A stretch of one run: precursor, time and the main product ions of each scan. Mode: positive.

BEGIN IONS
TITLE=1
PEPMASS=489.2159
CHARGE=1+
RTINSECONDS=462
109.1006 2
117.0097 4
147.0208 15
165.0313 2
241.0620 3
321.0286 59
347.0831 2
377.0912 100
433.1542 31
489.2155 56
END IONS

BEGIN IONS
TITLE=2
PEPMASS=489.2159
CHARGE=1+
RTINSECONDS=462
377.0847 68
401.3766 1
427.3533 1
431.5298 2
433.1678 100
433.8801 3
453.4952 2
470.5273 2
471.4471 13
472.4265 4
END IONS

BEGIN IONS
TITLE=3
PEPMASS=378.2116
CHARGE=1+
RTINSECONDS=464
97.0412 49
99.0599 51
115.0786 41
123.0987 31
157.1760 27
280.2750 29
321.2927 29
322.1582 100
360.3276 76
361.2878 76
END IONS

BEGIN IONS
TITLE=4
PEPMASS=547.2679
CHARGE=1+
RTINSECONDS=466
184.1299 5
417.2051 9
459.5156 6
487.4776 10
489.4214 7
491.1398 13
511.4596 10
528.5230 44
529.4594 100
530.4581 37
END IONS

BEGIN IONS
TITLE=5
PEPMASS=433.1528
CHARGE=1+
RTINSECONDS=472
279.1400 17
321.0824 13
335.1920 34
373.3373 9
375.2970 10
377.1057 72
397.4101 13
414.4562 20
415.3413 100
416.2673 35
END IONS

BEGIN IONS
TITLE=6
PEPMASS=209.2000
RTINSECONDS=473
100.1234 4
121.1489 3
135.1645 5
149.0532 94
151.1392 6
153.1899 3
167.0141 47
173.2258 2
181.1890 4
191.1170 100
END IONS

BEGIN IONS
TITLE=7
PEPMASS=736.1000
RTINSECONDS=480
605.3765 1
717.6185 2
719.1077 100
END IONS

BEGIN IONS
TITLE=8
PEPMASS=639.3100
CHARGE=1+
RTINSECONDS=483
393.0867 8
394.0901 11
395.0923 7
525.1821 6
526.1844 24
527.1868 30
581.2430 5
582.2463 49
583.2493 100
639.3126 15
END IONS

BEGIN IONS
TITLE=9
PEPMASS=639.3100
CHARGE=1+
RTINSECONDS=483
525.2796 1
526.2921 4
527.2838 3
581.6851 23
582.3795 100
583.2811 80
583.8843 2
END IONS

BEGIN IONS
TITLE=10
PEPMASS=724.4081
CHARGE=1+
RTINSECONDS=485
365.3318 34
551.7432 42
594.4250 55
619.0745 38
634.9379 40
637.7014 41
638.4641 65
689.5207 58
706.6660 66
707.6348 100
END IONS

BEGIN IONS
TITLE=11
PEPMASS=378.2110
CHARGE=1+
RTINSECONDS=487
111.1108 28
113.1215 40
115.0724 20
123.0642 43
141.1485 32
195.1893 19
289.9077 25
318.1608 14
360.3306 100
361.2260 55
END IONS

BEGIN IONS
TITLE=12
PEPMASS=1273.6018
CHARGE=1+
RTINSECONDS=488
413.1397 1
469.1631 3
525.2287 14
581.2750 43
637.3456 100
END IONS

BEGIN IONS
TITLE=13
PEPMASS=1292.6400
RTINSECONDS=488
656.1575 8
736.7051 10
830.5312 12
884.3927 9
948.6168 14
974.6363 100
975.4304 26
1132.8219 11
1248.8977 10
1274.6588 31
END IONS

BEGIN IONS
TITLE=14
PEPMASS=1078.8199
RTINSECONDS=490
231.1126 26
289.2835 24
291.2704 17
347.3575 16
349.2987 18
407.3569 14
465.3143 15
523.3978 15
1005.0756 19
1061.8765 100
END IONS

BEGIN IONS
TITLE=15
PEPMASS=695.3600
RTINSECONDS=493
451.3981 27
507.2729 23
509.3760 23
565.4605 42
607.3640 21
621.4218 47
635.3844 36
637.4745 28
677.5282 100
678.5591 26
END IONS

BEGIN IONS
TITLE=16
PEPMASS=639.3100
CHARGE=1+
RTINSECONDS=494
337.0237 5
338.0264 5
393.0869 6
394.0894 11
395.0923 8
526.1835 17
527.1869 34
582.2454 24
583.2491 100
639.3127 12
END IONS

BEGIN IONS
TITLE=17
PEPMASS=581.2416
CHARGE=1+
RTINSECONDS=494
123.0417 1
147.1169 5
189.1638 1
239.0468 6
295.1095 3
337.0237 31
393.0862 45
469.1180 22
525.1801 100
581.2421 100
END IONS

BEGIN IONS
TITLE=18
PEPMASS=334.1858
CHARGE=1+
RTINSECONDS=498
99.0208 41
101.1013 31
109.0738 18
113.0331 25
149.1129 23
169.1417 20
171.0878 21
299.1862 24
316.1727 77
317.2173 100
END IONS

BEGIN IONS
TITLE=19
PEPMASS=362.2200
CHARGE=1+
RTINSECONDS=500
97.0648 2
99.0437 2
117.0702 1
119.0856 100
120.0888 58
121.0925 2
240.2687 20
241.2722 39
242.2760 2
243.2850 2
END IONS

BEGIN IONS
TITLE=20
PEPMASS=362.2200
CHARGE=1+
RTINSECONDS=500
97.1288 15
99.0573 21
111.1510 10
113.1161 10
119.1413 73
120.1598 47
157.1080 15
327.2917 19
344.3459 43
345.2539 100
END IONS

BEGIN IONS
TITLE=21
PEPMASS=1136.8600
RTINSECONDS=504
289.1834 46
291.2189 31
347.2310 41
349.2747 29
405.3011 25
407.3063 33
1062.8925 27
1118.7189 19
1119.3860 24
1119.9958 100
END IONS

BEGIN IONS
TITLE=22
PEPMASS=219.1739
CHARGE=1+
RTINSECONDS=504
123.1318 25
133.1470 11
135.0360 10
159.0105 55
161.1568 36
173.2203 24
175.0579 11
177.2010 48
191.2022 42
201.1944 100
END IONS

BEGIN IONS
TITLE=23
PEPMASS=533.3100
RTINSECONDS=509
403.3472 14
445.4214 16
473.4331 25
475.4411 15
487.3867 14
497.3895 20
514.6014 18
515.5182 100
516.4077 22
524.9703 15
END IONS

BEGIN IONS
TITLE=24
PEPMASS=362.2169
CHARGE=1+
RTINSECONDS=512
99.0508 34
101.1290 15
111.1065 13
113.1500 15
123.1379 14
137.0599 13
157.1386 26
241.1378 14
344.3158 40
345.2489 100
END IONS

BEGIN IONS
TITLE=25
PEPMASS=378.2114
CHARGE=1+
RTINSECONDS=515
99.0548 73
115.1414 56
123.1515 45
141.1472 32
157.1717 45
195.1566 36
248.0768 40
318.3035 32
360.2967 100
361.2173 76
END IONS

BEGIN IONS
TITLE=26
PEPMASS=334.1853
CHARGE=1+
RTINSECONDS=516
101.0748 30
108.9745 25
113.0954 18
115.1475 25
123.1461 20
169.1392 25
171.0785 22
299.2266 19
316.2493 81
317.2105 100
END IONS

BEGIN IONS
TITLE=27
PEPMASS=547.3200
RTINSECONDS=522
417.1259 17
447.3038 7
459.3989 13
487.3759 16
489.3961 12
511.4229 10
512.3970 6
528.4670 24
529.4205 100
530.3497 36
END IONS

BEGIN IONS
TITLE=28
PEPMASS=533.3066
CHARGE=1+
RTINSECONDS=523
403.1869 19
445.4005 24
471.4823 14
473.4822 24
475.2977 19
487.4291 10
514.6251 21
515.4603 100
516.3526 25
524.9140 17
END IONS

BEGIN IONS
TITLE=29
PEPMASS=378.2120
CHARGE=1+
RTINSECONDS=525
99.1324 67
111.1385 28
113.1334 33
115.1194 50
123.1139 36
157.1340 40
248.1190 42
359.3079 46
360.2933 100
361.2360 73
END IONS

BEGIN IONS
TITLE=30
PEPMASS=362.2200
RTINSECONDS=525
119.0856 100
120.0889 59
121.0925 2
240.2689 17
241.2724 30
243.2875 5
END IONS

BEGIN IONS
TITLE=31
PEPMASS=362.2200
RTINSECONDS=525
91.0611 8
119.0630 79
120.1126 48
121.0866 4
123.0616 4
241.2843 100
242.2379 20
243.3044 29
344.3965 8
345.3407 16
END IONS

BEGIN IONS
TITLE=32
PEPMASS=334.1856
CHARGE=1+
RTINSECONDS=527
97.0860 38
101.0761 36
109.0350 22
115.1114 24
149.1606 23
157.1176 25
169.1890 33
171.1099 32
316.3027 87
317.2703 100
END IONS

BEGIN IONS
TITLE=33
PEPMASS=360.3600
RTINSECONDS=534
91.0524 4
119.0773 80
123.0977 2
185.0871 2
240.2394 100
268.2697 3
315.1560 2
325.2254 5
342.3096 15
343.1610 40
END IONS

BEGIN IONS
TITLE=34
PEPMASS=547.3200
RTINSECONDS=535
417.3204 13
459.5561 9
485.4712 9
487.3622 100
488.3629 28
489.4687 9
503.4075 9
528.5815 16
529.5051 92
530.4256 28
END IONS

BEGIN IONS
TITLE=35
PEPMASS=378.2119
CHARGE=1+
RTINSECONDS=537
97.1362 44
115.1315 56
123.1530 43
141.1219 50
157.1196 37
248.2375 52
318.2758 34
343.3637 35
360.3801 100
361.3239 67
END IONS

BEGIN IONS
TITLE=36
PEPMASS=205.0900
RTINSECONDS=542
109.1266 8
121.1480 11
123.1343 10
135.1609 17
147.1147 14
149.0425 100
161.1957 13
163.1189 54
164.0414 8
187.1436 65
END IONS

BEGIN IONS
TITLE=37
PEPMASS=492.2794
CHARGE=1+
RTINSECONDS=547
113.1097 12
362.3282 27
403.4628 13
404.3947 14
432.3120 11
434.4410 12
456.5073 13
473.3900 70
474.4066 100
475.2928 47
END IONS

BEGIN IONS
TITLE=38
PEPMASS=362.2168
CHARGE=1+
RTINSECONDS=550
97.1127 18
99.0147 22
111.0423 14
113.0976 24
115.0620 12
137.1176 10
157.1157 15
327.2477 11
344.2785 45
345.1645 100
END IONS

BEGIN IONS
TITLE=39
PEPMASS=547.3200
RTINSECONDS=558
104.1069 66
105.1102 5
146.9820 5
341.3048 1
342.3090 1
487.2796 100
488.2832 57
END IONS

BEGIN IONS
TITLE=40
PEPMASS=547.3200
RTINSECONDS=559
417.2786 7
459.4182 5
487.3604 100
488.3488 39
489.3434 4
503.3643 2
512.3037 4
528.5322 7
529.4614 38
530.4469 14
END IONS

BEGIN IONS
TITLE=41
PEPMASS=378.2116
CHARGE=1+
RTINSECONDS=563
101.1411 27
115.1494 35
123.0566 23
141.0228 20
157.1765 31
231.2247 13
248.1787 44
359.2979 28
360.3690 100
361.2309 58
END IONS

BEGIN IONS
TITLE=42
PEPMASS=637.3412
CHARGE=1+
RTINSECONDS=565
165.0312 14
229.0991 2
239.0836 2
241.0626 7
297.1253 11
353.1880 100
525.1553 2
525.2201 25
581.2818 100
637.3419 99
END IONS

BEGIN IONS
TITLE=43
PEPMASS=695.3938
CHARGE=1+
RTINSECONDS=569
123.0417 10
181.0838 4
195.0998 5
209.0792 4
251.1265 4
293.1340 4
353.1876 17
581.2802 36
637.3416 100
695.4023 16
END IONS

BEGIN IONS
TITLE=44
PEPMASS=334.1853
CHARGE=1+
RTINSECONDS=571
113.1405 15
115.0715 24
123.1550 16
149.1626 28
167.1503 16
169.1390 26
171.0981 25
299.1502 17
316.2311 76
317.2784 100
END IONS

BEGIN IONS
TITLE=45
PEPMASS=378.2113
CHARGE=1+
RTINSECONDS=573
99.1255 43
123.1057 28
141.1803 36
157.1722 27
248.0299 64
289.2749 34
318.1735 27
359.2864 32
360.2907 100
361.2688 67
END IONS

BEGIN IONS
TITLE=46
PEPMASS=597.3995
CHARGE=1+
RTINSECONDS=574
123.0416 53
137.0575 20
181.0834 37
195.1001 18
209.0776 21
219.1743 100
223.0938 18
237.1093 23
267.1205 16
295.1514 21
END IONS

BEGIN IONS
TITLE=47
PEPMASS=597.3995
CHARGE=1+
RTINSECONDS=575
219.1559 100
309.2594 6
353.2780 9
409.2600 11
467.3617 19
509.4156 10
537.3598 12
539.2322 15
579.4564 27
580.4927 27
END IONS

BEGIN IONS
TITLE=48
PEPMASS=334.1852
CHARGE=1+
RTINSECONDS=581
101.0660 37
109.0609 21
123.1173 18
167.0049 28
169.1721 27
171.1141 20
274.0895 18
299.1798 24
316.2076 100
317.1596 89
END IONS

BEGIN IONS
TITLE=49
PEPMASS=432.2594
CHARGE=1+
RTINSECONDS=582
289.1565 7
303.1750 12
333.2269 8
373.2733 13
375.3610 11
387.3707 10
389.2766 10
397.3004 15
415.4095 100
416.2943 63
END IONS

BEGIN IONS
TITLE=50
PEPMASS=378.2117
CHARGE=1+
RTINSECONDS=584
97.1208 24
99.0846 49
101.1095 30
113.1327 25
115.0788 27
123.0793 30
141.0888 26
248.2330 28
360.3368 100
361.2946 27
END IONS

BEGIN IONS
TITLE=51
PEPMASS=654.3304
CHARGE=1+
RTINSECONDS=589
99.0262 3
329.0972 10
330.1009 7
409.0633 10
410.0670 8
541.1562 15
542.1603 50
597.2180 14
598.2232 100
637.3044 10
END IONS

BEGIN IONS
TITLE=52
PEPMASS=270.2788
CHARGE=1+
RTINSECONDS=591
195.2064 9
196.2120 10
208.2412 6
210.0647 18
212.1034 9
213.2412 7
228.1949 8
234.2673 41
252.1416 100
253.1712 38
END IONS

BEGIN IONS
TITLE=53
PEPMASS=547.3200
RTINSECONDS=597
417.3417 16
459.3143 13
486.8986 11
487.5161 19
489.2834 16
503.2894 9
512.3186 8
528.4355 15
529.3993 100
530.3921 50
END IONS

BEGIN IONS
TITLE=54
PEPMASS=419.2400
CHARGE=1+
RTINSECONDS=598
123.1144 9
359.2794 15
361.2998 10
363.1714 29
373.3549 9
375.3433 9
383.1892 11
400.3646 14
401.3337 100
402.3420 24
END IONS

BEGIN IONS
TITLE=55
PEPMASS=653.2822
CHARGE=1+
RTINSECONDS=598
181.0262 10
329.0974 14
353.1873 4
369.1827 43
409.0636 18
447.1697 14
485.0945 4
541.1572 58
597.2192 100
653.2747 38
END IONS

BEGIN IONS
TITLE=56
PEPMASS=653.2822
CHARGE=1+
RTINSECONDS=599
329.1800 2
369.1706 100
391.0792 2
447.1752 29
541.1395 10
593.3287 2
596.4487 12
597.2903 86
621.3226 3
635.4678 5
END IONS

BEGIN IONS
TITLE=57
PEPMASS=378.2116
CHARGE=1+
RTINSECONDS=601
99.0696 39
113.0804 48
115.1022 40
123.1520 35
137.1817 26
141.1679 34
157.1919 26
248.2138 39
360.3068 100
361.2140 66
END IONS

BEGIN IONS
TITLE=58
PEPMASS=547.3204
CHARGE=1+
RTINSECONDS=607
417.3968 12
459.4314 8
473.3239 6
487.3004 14
489.3202 10
503.2231 10
511.4960 11
512.3911 9
529.3412 100
530.4703 34
END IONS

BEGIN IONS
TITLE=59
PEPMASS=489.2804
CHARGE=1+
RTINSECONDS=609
359.2807 24
401.1702 23
429.3376 22
431.3801 16
453.4256 22
454.3554 17
470.3772 12
471.3587 100
472.3762 47
480.9190 31
END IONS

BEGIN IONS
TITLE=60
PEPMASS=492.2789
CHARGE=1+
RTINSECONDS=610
123.0705 20
362.2945 54
429.3689 21
432.4173 29
433.3490 18
457.3490 29
473.4783 75
474.3767 100
475.3689 69
483.8167 19
END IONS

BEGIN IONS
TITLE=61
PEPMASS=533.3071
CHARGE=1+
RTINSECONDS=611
343.2370 13
403.2956 28
445.3840 21
473.3356 32
475.2047 23
497.5705 23
514.4573 22
515.4225 100
516.3585 34
524.9888 30
END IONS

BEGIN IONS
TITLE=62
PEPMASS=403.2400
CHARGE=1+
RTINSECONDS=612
156.1777 11
174.1755 100
175.1944 9
269.3052 98
270.3102 20
283.2923 48
329.2872 13
384.3756 14
385.3578 65
386.3736 20
END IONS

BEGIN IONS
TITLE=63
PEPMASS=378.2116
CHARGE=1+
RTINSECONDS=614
99.0767 55
113.0058 22
115.1112 22
123.1291 51
141.1025 27
157.1665 20
248.1655 26
359.3219 30
360.3160 100
361.2587 57
END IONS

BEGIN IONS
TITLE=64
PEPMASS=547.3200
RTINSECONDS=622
417.3900 18
459.4640 14
487.2737 24
489.3819 8
503.4771 8
511.6086 11
512.4249 10
528.6898 14
529.5132 100
530.5170 45
END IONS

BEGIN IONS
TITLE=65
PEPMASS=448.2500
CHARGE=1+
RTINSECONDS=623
99.1083 23
115.0324 23
141.1580 32
169.1187 42
289.2251 24
290.1853 37
318.2903 41
413.2177 38
430.3928 63
431.2310 100
END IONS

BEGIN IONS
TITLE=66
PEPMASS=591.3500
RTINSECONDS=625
461.3561 13
503.3973 10
529.4865 9
530.5274 7
531.5223 17
533.4393 15
555.4768 13
572.6687 18
573.4530 100
574.4099 53
END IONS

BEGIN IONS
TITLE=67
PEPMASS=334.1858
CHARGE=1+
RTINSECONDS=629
99.0517 25
111.1198 23
115.0713 28
149.1564 34
157.1836 38
169.2072 43
171.0901 29
299.2332 22
316.3573 100
317.2679 80
END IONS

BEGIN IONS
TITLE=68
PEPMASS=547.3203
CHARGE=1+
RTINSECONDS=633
403.3635 9
417.3244 20
459.2722 20
487.3437 14
489.4032 16
501.4922 8
511.4102 13
528.4933 21
529.4527 100
530.3826 45
END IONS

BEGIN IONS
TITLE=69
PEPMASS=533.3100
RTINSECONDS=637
403.3519 17
445.4323 13
457.3581 13
459.2711 12
473.3444 22
475.3524 21
514.5021 17
515.4471 100
516.3375 23
525.0590 21
END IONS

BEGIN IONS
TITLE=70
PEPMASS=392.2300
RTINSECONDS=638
113.1177 32
149.0199 54
150.0927 32
157.1437 25
279.2712 30
280.2784 39
357.2116 28
373.4162 44
374.3719 100
375.2939 69
END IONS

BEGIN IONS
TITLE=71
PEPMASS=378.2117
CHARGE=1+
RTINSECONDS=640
97.1101 49
99.0456 79
113.0898 36
114.9936 37
123.0859 54
141.1793 60
157.1327 41
248.2083 41
360.2861 100
361.1819 84
END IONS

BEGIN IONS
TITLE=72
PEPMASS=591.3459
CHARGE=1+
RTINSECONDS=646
461.3611 24
503.4990 15
529.5732 11
531.3741 20
533.3238 23
535.3711 30
556.3917 10
572.7441 32
573.4727 100
574.4050 57
END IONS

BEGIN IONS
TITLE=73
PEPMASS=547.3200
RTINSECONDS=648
417.1426 18
459.3269 10
473.2744 8
487.5028 9
489.3548 13
501.5337 8
511.4071 10
528.4477 14
529.4261 100
530.3812 45
END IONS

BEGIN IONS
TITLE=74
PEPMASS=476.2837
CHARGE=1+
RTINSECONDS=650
97.0646 94
99.0441 79
113.0599 98
115.0752 50
121.1007 62
123.0420 61
123.0805 100
133.0862 61
417.1944 52
459.3465 50
END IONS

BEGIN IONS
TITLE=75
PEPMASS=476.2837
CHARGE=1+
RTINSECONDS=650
347.3165 7
389.3382 7
415.3186 8
417.2779 24
419.2750 9
431.4508 7
441.3829 14
458.5464 25
459.3682 100
460.2964 31
END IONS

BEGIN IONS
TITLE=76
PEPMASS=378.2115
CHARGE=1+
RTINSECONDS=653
99.0564 61
101.1102 35
115.1380 36
123.1482 37
141.1041 37
157.1089 23
248.1367 34
359.4185 38
360.3102 100
361.2076 75
END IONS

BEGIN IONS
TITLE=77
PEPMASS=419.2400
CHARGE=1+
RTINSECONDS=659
95.0853 43
109.1011 70
123.0426 42
123.0804 100
123.1165 62
166.1562 38
331.2988 71
359.1794 39
401.2001 50
401.3039 72
END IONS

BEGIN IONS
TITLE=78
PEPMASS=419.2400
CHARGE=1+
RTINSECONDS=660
275.1744 10
331.1137 18
359.2393 21
361.2535 15
363.1888 23
373.2695 10
383.2229 15
400.3162 10
401.2949 100
402.1656 25
END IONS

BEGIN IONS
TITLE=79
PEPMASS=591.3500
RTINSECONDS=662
461.3433 19
503.4758 10
529.4677 11
531.2131 32
533.4701 13
545.3625 9
547.3336 12
572.5159 15
573.4745 100
574.4501 29
END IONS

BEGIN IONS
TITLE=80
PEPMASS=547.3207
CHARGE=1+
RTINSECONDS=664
417.3149 23
459.3383 12
485.5117 10
487.2613 30
489.4374 14
503.4039 11
511.1985 10
528.5312 22
529.4874 100
530.4379 37
END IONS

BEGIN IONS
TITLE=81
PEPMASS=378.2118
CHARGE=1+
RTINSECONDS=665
97.0936 36
99.0609 75
101.0415 50
114.9169 71
123.1467 44
157.0319 46
248.2904 46
359.3179 51
360.3041 100
361.2468 61
END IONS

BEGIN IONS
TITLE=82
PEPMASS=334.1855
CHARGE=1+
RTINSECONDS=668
99.1376 21
123.1231 16
149.0130 17
169.2187 31
171.1981 34
215.1651 13
299.0753 17
306.2007 13
316.3467 67
317.2981 100
END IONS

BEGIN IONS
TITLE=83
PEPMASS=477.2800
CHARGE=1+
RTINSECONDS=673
347.3066 8
415.4882 6
417.3077 10
419.3397 10
421.3374 13
431.2898 6
441.4037 11
458.3717 16
459.3700 100
460.3433 25
END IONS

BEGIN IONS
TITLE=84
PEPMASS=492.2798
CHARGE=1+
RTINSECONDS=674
362.2971 54
415.2448 20
432.3517 48
433.3465 17
434.3914 16
445.4896 16
457.0445 41
473.4017 78
474.4002 100
475.2904 61
END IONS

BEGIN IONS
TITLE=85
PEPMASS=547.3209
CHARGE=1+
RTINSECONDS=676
417.2541 20
447.0643 6
459.4096 10
471.3894 7
487.2997 19
489.4657 14
511.4167 9
528.6545 16
529.4596 100
530.4250 45
END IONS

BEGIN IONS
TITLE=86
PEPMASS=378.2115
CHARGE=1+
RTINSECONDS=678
97.1208 66
99.0941 58
111.0479 28
113.1265 37
115.1051 56
157.0710 41
248.2296 47
343.2574 29
360.3341 100
361.1524 71
END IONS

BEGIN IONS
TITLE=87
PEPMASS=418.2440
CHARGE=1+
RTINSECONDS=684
123.0367 9
249.2349 8
359.2981 18
361.3453 13
363.2658 35
373.2455 12
375.1839 9
383.3470 13
401.2253 100
402.2062 32
END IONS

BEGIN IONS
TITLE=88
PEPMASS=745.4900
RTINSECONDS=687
123.0415 23
133.0869 10
137.0578 14
163.1119 9
181.0831 19
184.0733 55
195.0994 16
219.1743 100
237.1097 9
253.1015 9
END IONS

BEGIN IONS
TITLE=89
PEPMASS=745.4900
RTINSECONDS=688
203.1572 10
219.1853 100
615.4868 10
657.5853 6
672.5465 8
685.5417 9
687.4772 6
726.8281 7
727.6504 21
728.6068 20
END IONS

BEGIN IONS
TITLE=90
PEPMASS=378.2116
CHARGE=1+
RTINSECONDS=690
97.0742 55
99.0482 53
113.1121 31
115.0400 56
123.0508 49
141.1065 37
248.2477 48
359.3236 50
360.3195 100
361.1947 71
END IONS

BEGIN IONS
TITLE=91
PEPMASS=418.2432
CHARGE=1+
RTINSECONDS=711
275.1918 10
359.1587 22
361.3029 12
363.2880 30
373.3921 9
375.3067 8
383.3174 14
400.4074 13
401.3191 100
402.2615 24
END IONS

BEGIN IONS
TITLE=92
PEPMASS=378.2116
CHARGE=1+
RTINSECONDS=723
99.0717 48
111.1493 22
113.0944 28
115.0593 62
123.0939 39
156.9970 32
248.2062 21
359.3630 33
360.2907 100
361.2835 56
END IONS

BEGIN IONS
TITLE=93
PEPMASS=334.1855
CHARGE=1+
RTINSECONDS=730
99.0777 18
115.1274 27
122.8789 17
149.1537 25
157.1823 19
167.1405 15
171.0554 25
299.2576 15
316.3016 90
317.2876 100
END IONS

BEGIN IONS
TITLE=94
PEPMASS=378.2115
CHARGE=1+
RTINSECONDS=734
97.1337 34
99.0719 52
113.1494 50
115.1207 44
123.1413 32
141.1588 28
157.1837 33
359.3621 50
360.2806 100
361.2941 44
END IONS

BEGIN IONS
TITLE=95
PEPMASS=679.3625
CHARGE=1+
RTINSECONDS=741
190.1766 32
377.3028 36
433.2552 33
475.4893 59
479.4046 70
503.5685 35
549.5133 32
633.5568 48
661.5421 100
662.7145 71
END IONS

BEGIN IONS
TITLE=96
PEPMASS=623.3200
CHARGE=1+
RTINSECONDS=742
147.1169 11
148.1203 5
244.9975 11
295.1097 5
377.0918 10
378.0950 10
433.1544 62
434.1573 91
435.1600 13
623.3170 100
END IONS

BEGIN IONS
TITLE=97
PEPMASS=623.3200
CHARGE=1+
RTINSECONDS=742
272.2658 12
377.1392 11
433.2548 62
434.2209 93
435.2102 15
509.2676 15
510.2485 47
565.3311 16
566.3356 100
567.3324 18
END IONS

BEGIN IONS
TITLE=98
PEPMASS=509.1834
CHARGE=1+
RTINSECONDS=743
223.0592 14
241.1568 1
279.1255 10
297.0917 2
397.0373 6
453.1522 100
453.8596 3
END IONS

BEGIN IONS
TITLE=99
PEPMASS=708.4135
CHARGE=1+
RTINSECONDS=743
563.4424 8
577.5780 8
594.3963 10
605.4013 10
621.3870 100
622.5103 20
664.5582 8
679.6748 12
689.8779 10
690.6924 27
END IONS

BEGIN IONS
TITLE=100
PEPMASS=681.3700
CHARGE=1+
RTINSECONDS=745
159.1779 3
409.4210 3
593.4899 6
621.3737 39
622.4419 100
625.3593 5
639.5239 12
645.9016 4
662.6371 8
663.4689 8
END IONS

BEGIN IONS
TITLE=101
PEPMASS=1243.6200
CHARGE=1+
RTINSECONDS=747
281.1071 2
434.1907 3
465.3140 2
566.3415 2
567.2831 3
621.4565 43
622.3962 100
623.3745 55
624.0694 4
1052.2101 2
END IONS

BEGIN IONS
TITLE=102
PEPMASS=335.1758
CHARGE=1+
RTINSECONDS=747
205.1121 8
213.2453 9
215.2190 12
223.0471 29
243.2139 50
271.2124 40
277.1706 12
279.1284 100
281.1917 8
317.2547 8
END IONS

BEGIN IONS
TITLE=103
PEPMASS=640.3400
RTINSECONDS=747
387.2491 10
388.2057 12
412.3324 7
433.2630 32
434.1871 41
493.3858 7
583.8150 27
584.4538 42
622.9009 31
623.5775 100
END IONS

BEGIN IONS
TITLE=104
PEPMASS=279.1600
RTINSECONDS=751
148.9845 30
167.0711 13
187.1361 7
193.0495 4
205.0508 100
215.0885 24
221.1485 6
223.0599 50
243.2493 6
261.1611 24
END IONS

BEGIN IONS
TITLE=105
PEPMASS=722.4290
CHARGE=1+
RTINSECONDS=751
184.0440 100
621.4091 4
622.4627 2
624.2443 3
661.6500 4
662.6630 4
678.3084 2
703.5316 4
704.6483 10
705.6671 17
END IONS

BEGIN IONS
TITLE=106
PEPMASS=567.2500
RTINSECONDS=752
223.0520 24
272.2085 23
279.1154 24
280.1169 25
377.0921 33
378.0942 37
455.1287 30
510.1884 54
511.1915 78
567.2519 100
END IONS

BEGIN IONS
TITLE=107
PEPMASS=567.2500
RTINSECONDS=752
272.2645 8
279.0703 6
335.2662 9
336.2239 13
337.2831 11
454.2062 7
455.2138 6
509.2549 14
510.2976 72
511.2708 100
END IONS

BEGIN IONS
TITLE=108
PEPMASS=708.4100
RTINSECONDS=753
423.2906 32
562.3120 29
563.4558 27
577.4815 29
578.4698 62
621.3481 100
650.5143 46
689.6204 30
690.6613 65
691.6470 46
END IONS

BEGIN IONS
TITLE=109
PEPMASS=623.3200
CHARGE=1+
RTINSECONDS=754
147.1171 12
148.1204 7
244.9979 13
321.0292 5
377.0914 10
378.0954 10
433.1547 59
434.1577 89
435.1602 13
623.3176 100
END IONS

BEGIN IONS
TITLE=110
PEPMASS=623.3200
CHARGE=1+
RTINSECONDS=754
272.2456 16
336.2346 15
433.2144 36
434.2051 51
509.3261 14
510.2876 47
511.2462 31
565.5024 19
566.3570 100
567.3223 89
END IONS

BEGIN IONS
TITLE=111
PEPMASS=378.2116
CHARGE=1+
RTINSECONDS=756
97.1123 24
111.1247 21
115.1306 53
123.1484 35
141.1256 37
157.1289 27
343.2785 24
359.7232 26
360.3640 100
361.3168 37
END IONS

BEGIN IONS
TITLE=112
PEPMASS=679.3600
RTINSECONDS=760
184.1269 26
323.2787 15
379.4480 15
505.4384 12
549.2649 34
619.5372 16
621.5034 15
623.5656 12
661.4825 100
662.5173 72
END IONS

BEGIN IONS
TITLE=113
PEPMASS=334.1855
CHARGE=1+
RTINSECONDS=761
99.1242 21
101.0635 25
111.1404 19
115.1233 30
157.1268 18
169.1594 22
171.1080 31
274.3206 19
316.3036 100
317.2479 100
END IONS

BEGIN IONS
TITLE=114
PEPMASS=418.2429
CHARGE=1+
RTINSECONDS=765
293.2903 13
331.2908 10
359.2881 15
361.3244 13
363.2549 34
373.3699 11
375.2815 10
383.3867 21
401.4868 100
402.4343 16
END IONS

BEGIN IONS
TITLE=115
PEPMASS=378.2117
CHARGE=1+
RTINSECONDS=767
97.0714 46
99.1249 62
101.1262 32
111.1466 41
115.1149 52
123.1251 31
157.1311 47
359.4210 38
360.3105 100
361.2231 71
END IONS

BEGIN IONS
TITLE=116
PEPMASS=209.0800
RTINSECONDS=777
113.0362 3
135.1205 2
139.1790 3
149.0375 98
151.0474 6
153.1232 5
163.0921 7
167.0033 57
182.1604 5
191.0011 100
END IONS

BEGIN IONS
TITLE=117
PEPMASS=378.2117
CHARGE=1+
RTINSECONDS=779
97.1052 51
111.1205 48
113.0840 45
115.0995 55
123.1574 43
141.1700 42
157.1633 55
248.2212 70
360.1081 100
361.1646 86
END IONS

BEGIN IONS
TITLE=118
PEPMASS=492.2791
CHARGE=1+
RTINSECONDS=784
123.0694 27
157.1812 15
362.2563 52
432.3077 42
433.4848 17
445.4348 16
457.4422 29
473.5073 84
474.4147 100
475.2848 48
END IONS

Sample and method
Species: Homo sapiens
Acquired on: LTQ Orbitrap Velos
Sample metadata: treatment: Ebola virus infection; extract: chloroform/methanol lipid phase (MPLEx); material: hepatocarcinoma cell line cells; time: 0 h; method: lipidomics LC-MS/MS positive mode, LTQ Orbitrap Velos
Project: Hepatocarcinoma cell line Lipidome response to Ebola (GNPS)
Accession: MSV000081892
